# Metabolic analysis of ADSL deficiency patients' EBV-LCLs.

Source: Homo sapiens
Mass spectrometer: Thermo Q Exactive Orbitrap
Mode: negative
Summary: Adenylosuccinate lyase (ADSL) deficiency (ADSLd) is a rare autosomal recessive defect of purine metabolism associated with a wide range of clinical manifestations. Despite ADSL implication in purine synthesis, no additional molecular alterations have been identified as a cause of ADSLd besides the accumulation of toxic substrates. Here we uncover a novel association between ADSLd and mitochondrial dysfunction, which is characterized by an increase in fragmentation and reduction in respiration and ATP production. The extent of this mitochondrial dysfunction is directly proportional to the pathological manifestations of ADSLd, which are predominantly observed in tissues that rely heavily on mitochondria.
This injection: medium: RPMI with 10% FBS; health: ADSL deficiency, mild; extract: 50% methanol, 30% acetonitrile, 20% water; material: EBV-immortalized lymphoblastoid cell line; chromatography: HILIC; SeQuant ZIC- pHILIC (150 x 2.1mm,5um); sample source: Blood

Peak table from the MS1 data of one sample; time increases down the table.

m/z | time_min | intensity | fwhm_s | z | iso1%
78.919 | 0.93 | 2.3e5 | 39 | - | -
125.900 | 0.93 | 1.2e5 | 27 | - | -
110.000 | 0.93 | 1.2e5 | 74 | - | -
142.051 | 0.93 | 1.1e5 | 13 | - | -
178.815 | 1.01 | 7.6e4 | 69 | - | -
76.970 | 1.03 | 2.3e5 | 11 | - | -
80.917 | 1.14 | 2.2e5 | 9 | - | -
219.208 | 1.14 | 7.2e4 | 13 | - | -
176.817 | 1.14 | 5.2e4 | 65 | - | -
170.997 | 1.16 | 5.7e5 | 70 | - | -
212.835 | 1.16 | 5.6e4 | 8 | - | -
125.900 | 1.18 | 1.3e5 | 11 | - | -
223.109 | 1.18 | 6.7e4 | 40 | - | -
189.077 | 1.18 | 5.2e4 | 6 | - | -
219.171 | 1.20 | 1.8e5 | 6 | - | -
255.088 | 1.20 | 5.3e4 | 8 | - | -
823.546 | 1.20 | 5.2e4 | 5 | - | -
311.114 | 1.20 | 5.2e4 | 5 | - | -
219.161 | 1.20 | 5.2e4 | 13 | - | -
821.534 | 1.22 | 1.6e5 | 5 | 1 | 52
134.895 | 1.22 | 1.4e5 | 19 | - | -
799.550 | 1.22 | 9.2e4 | 6 | - | -
865.505 | 1.22 | 6.8e4 | 5 | - | -
786.531 | 1.24 | 5.9e5 | 9 | 1 | 49
861.552 | 1.24 | 5.5e5 | 10 | 1 | 58
773.535 | 1.24 | 5.1e5 | 11 | - | -
489.278 | 1.24 | 4.9e5 | 9 | 1 | 35
810.531 | 1.24 | 4.1e5 | 8 | 1 | 45
819.520 | 1.24 | 2.1e5 | 8 | 1 | 60
125.900 | 1.24 | 2.0e5 | 14 | - | -
857.520 | 1.24 | 1.9e5 | 10 | 1 | 74
465.305 | 1.24 | 1.7e5 | 9 | - | -
832.515 | 1.24 | 1.4e5 | 9 | - | -
771.520 | 1.24 | 9.7e4 | 8 | - | -
797.536 | 1.24 | 9.1e4 | 9 | - | -
800.549 | 1.24 | 8.8e4 | 8 | - | -
557.337 | 1.24 | 8.6e4 | 9 | - | -
795.518 | 1.24 | 6.4e4 | 5 | - | -
871.539 | 1.24 | 6.0e4 | 5 | - | -
873.554 | 1.24 | 5.2e4 | 6 | - | -
899.566 | 1.24 | 5.2e4 | 5 | - | -
473.283 | 1.26 | 6.7e5 | 9 | 1 | 32
760.515 | 1.26 | 6.1e5 | 9 | 1 | 36
774.545 | 1.26 | 5.6e5 | 16 | 1 | 56
321.211 | 1.26 | 5.4e5 | 10 | - | -
425.259 | 1.26 | 4.6e5 | 10 | 1 | 29
273.127 | 1.26 | 2.5e5 | 8 | - | -
421.227 | 1.26 | 2.5e5 | 9 | 1 | 22
469.284 | 1.26 | 2.4e5 | 10 | - | -
738.510 | 1.26 | 2.2e5 | 16 | - | -
859.535 | 1.26 | 2.1e5 | 11 | - | -
833.520 | 1.26 | 2.0e5 | 9 | - | -
745.505 | 1.26 | 1.4e5 | 10 | - | -
535.284 | 1.26 | 1.2e5 | 8 | - | -
349.242 | 1.26 | 1.1e5 | 8 | - | -
365.343 | 1.26 | 9.5e4 | 5 | - | -
699.498 | 1.26 | 9.3e4 | 21 | - | -
881.522 | 1.26 | 8.4e4 | 6 | - | -
758.499 | 1.26 | 7.6e4 | 5 | - | -
601.364 | 1.26 | 6.1e4 | 8 | - | -
397.227 | 1.28 | 6.0e5 | 9 | 1 | 23
768.557 | 1.28 | 3.6e5 | 16 | 1 | 50
485.280 | 1.28 | 1.6e5 | 10 | - | -
96.959 | 1.28 | 1.4e5 | 13 | - | -
393.769 | 1.28 | 1.3e5 | 8 | - | -
305.249 | 1.28 | 1.2e5 | 9 | - | -
387.185 | 1.28 | 1.1e5 | 8 | - | -
322.166 | 1.28 | 1.0e5 | 6 | - | -
397.333 | 1.28 | 8.6e4 | 10 | - | -
383.354 | 1.28 | 8.6e4 | 5 | - | -
529.306 | 1.28 | 7.8e4 | 9 | - | -
798.537 | 1.28 | 7.8e4 | 8 | - | -
802.563 | 1.28 | 6.2e4 | 10 | - | -
573.332 | 1.28 | 5.7e4 | 6 | - | -
764.524 | 1.31 | 6.8e5 | 15 | 1 | 47
277.184 | 1.31 | 6.6e5 | 9 | 1 | 14
291.200 | 1.31 | 6.0e5 | 9 | 1 | 17
772.530 | 1.31 | 3.9e5 | 15 | - | -
305.216 | 1.31 | 2.7e5 | 10 | - | -
441.253 | 1.31 | 2.7e5 | 9 | - | -
896.603 | 1.31 | 1.7e5 | 18 | 1 | 58
513.311 | 1.31 | 1.6e5 | 10 | - | -
319.232 | 1.31 | 1.5e5 | 8 | - | -
720.498 | 1.31 | 1.4e5 | 14 | - | -
327.149 | 1.31 | 1.4e5 | 8 | - | -
698.559 | 1.31 | 1.3e5 | 15 | - | -
79.956 | 1.31 | 1.3e5 | 9 | - | -
388.253 | 1.31 | 1.2e5 | 11 | - | -
355.322 | 1.31 | 1.1e5 | 11 | - | -
508.474 | 1.31 | 1.1e5 | 14 | - | -
369.302 | 1.31 | 9.2e4 | 8 | - | -
307.265 | 1.31 | 9.1e4 | 11 | - | -
645.451 | 1.31 | 8.7e4 | 23 | - | -
235.134 | 1.31 | 8.7e4 | 20 | - | -
828.578 | 1.31 | 8.6e4 | 20 | - | -
79.955 | 1.31 | 5.7e4 | 11 | - | -
716.525 | 1.33 | 4.7e5 | 18 | 1 | 40
536.506 | 1.33 | 4.5e5 | 13 | 1 | 40
750.546 | 1.33 | 4.0e5 | 19 | 1 | 50
744.556 | 1.33 | 3.9e5 | 23 | 1 | 35
321.220 | 1.33 | 3.3e5 | 10 | - | -
776.560 | 1.33 | 2.6e5 | 16 | 1 | 47
269.249 | 1.33 | 2.3e5 | 14 | - | -
279.128 | 1.33 | 2.2e5 | 8 | - | -
714.510 | 1.33 | 2.1e5 | 15 | 1 | 46
299.259 | 1.33 | 1.8e5 | 14 | - | -
816.540 | 1.33 | 1.6e5 | 15 | 1 | 53
740.525 | 1.33 | 1.6e5 | 15 | 1 | 44
329.249 | 1.33 | 1.4e5 | 15 | - | -
327.233 | 1.33 | 1.3e5 | 11 | - | -
826.563 | 1.33 | 1.1e5 | 20 | - | -
373.170 | 1.33 | 1.1e5 | 8 | - | -
447.135 | 1.33 | 8.0e4 | 8 | - | -
868.573 | 1.35 | 6.3e5 | 18 | 1 | 48
209.085 | 1.35 | 6.1e5 | 8 | - | -
842.557 | 1.35 | 5.8e5 | 19 | 1 | 52
870.588 | 1.35 | 5.7e5 | 20 | 1 | 57
640.401 | 1.35 | 4.8e5 | 9 | 1 | 41
872.603 | 1.35 | 4.3e5 | 16 | 1 | 35
241.218 | 1.35 | 4.0e5 | 11 | - | -
866.557 | 1.35 | 3.7e5 | 14 | 1 | 65
326.234 | 1.35 | 3.1e5 | 11 | - | -
253.218 | 1.35 | 2.9e5 | 14 | - | -
297.244 | 1.35 | 2.7e5 | 11 | - | -
313.079 | 1.35 | 2.6e5 | 14 | - | -
894.589 | 1.35 | 2.5e5 | 18 | 1 | 49
892.573 | 1.35 | 2.0e5 | 16 | 1 | 59
804.578 | 1.35 | 1.8e5 | 21 | 1 | 60
780.540 | 1.35 | 1.6e5 | 13 | - | -
874.619 | 1.35 | 1.5e5 | 24 | 1 | 49
333.208 | 1.35 | 1.4e5 | 13 | - | -
840.540 | 1.35 | 1.4e5 | 15 | - | -
860.604 | 1.35 | 1.1e5 | 13 | - | -
342.229 | 1.35 | 1.1e5 | 9 | - | -
854.593 | 1.35 | 1.1e5 | 18 | - | -
295.184 | 1.35 | 1.0e5 | 11 | - | -
852.578 | 1.35 | 9.9e4 | 10 | - | -
739.513 | 1.35 | 9.5e4 | 21 | - | -
668.433 | 1.35 | 9.4e4 | 9 | - | -
390.269 | 1.35 | 6.5e4 | 9 | - | -
844.573 | 1.37 | 6.3e5 | 16 | 1 | 50
806.557 | 1.37 | 3.9e5 | 19 | 1 | 44
271.228 | 1.37 | 2.7e5 | 11 | - | -
269.212 | 1.37 | 2.2e5 | 11 | - | -
834.588 | 1.37 | 2.2e5 | 19 | 1 | 46
279.233 | 1.37 | 2.0e5 | 16 | - | -
832.572 | 1.37 | 1.9e5 | 16 | 1 | 59
534.490 | 1.37 | 1.8e5 | 16 | - | -
311.100 | 1.37 | 1.7e5 | 11 | - | -
281.143 | 1.37 | 1.7e5 | 9 | - | -
700.530 | 1.37 | 1.2e5 | 19 | - | -
248.080 | 1.37 | 1.2e5 | 8 | - | -
130.931 | 1.37 | 1.1e5 | 93 | - | -
688.494 | 1.37 | 1.1e5 | 13 | - | -
778.526 | 1.37 | 9.2e4 | 15 | - | -
291.161 | 1.37 | 9.0e4 | 9 | - | -
267.233 | 1.37 | 7.0e4 | 6 | - | -
726.546 | 1.37 | 6.6e4 | 10 | - | -
327.254 | 1.37 | 6.3e4 | 11 | - | -
213.186 | 1.39 | 2.2e5 | 11 | - | -
279.162 | 1.39 | 1.6e5 | 14 | - | -
388.156 | 1.39 | 1.5e5 | 18 | - | -
221.155 | 1.39 | 1.4e5 | 11 | - | -
207.139 | 1.39 | 1.3e5 | 15 | - | -
313.239 | 1.39 | 1.3e5 | 14 | - | -
256.192 | 1.39 | 9.2e4 | 6 | - | -
197.155 | 1.39 | 9.2e4 | 8 | - | -
373.046 | 1.39 | 7.4e4 | 9 | - | -
113.036 | 1.39 | 6.1e4 | 10 | - | -
185.155 | 1.41 | 2.7e5 | 23 | - | -
315.254 | 1.41 | 2.6e5 | 9 | - | -
269.140 | 1.41 | 2.4e5 | 13 | - | -
239.129 | 1.41 | 1.6e5 | 25 | - | -
778.564 | 1.41 | 1.2e5 | 23 | - | -
224.057 | 1.41 | 1.1e5 | 5 | - | -
240.059 | 1.41 | 8.4e4 | 13 | - | -
285.208 | 1.41 | 8.1e4 | 16 | - | -
241.057 | 1.41 | 7.2e4 | 10 | - | -
411.240 | 1.41 | 7.1e4 | 9 | - | -
183.139 | 1.41 | 6.9e4 | 13 | - | -
239.060 | 1.43 | 6.8e5 | 18 | - | -
253.145 | 1.43 | 5.9e5 | 9 | 1 | 14
311.187 | 1.43 | 5.8e5 | 8 | 1 | 20
599.321 | 1.43 | 2.9e5 | 11 | 1 | 32
193.100 | 1.43 | 2.1e5 | 6 | - | -
223.029 | 1.43 | 1.9e5 | 21 | - | -
673.483 | 1.43 | 1.6e5 | 26 | - | -
482.255 | 1.43 | 1.4e5 | 15 | 2 | 70
287.223 | 1.43 | 1.1e5 | 9 | - | -
806.593 | 1.43 | 9.5e4 | 28 | - | -
830.593 | 1.43 | 8.6e4 | 18 | - | -
373.188 | 1.43 | 6.0e4 | 8 | - | -
163.062 | 1.45 | 3.4e5 | 37 | - | -
498.290 | 1.45 | 3.3e5 | 9 | 1 | 35
205.160 | 1.45 | 3.2e5 | 16 | - | -
211.134 | 1.45 | 3.0e5 | 14 | - | -
431.221 | 1.45 | 2.6e5 | 11 | 1 | 33
213.150 | 1.45 | 1.6e5 | 8 | - | -
735.531 | 1.45 | 1.5e5 | 14 | 1 | 64
329.234 | 1.45 | 1.5e5 | 10 | - | -
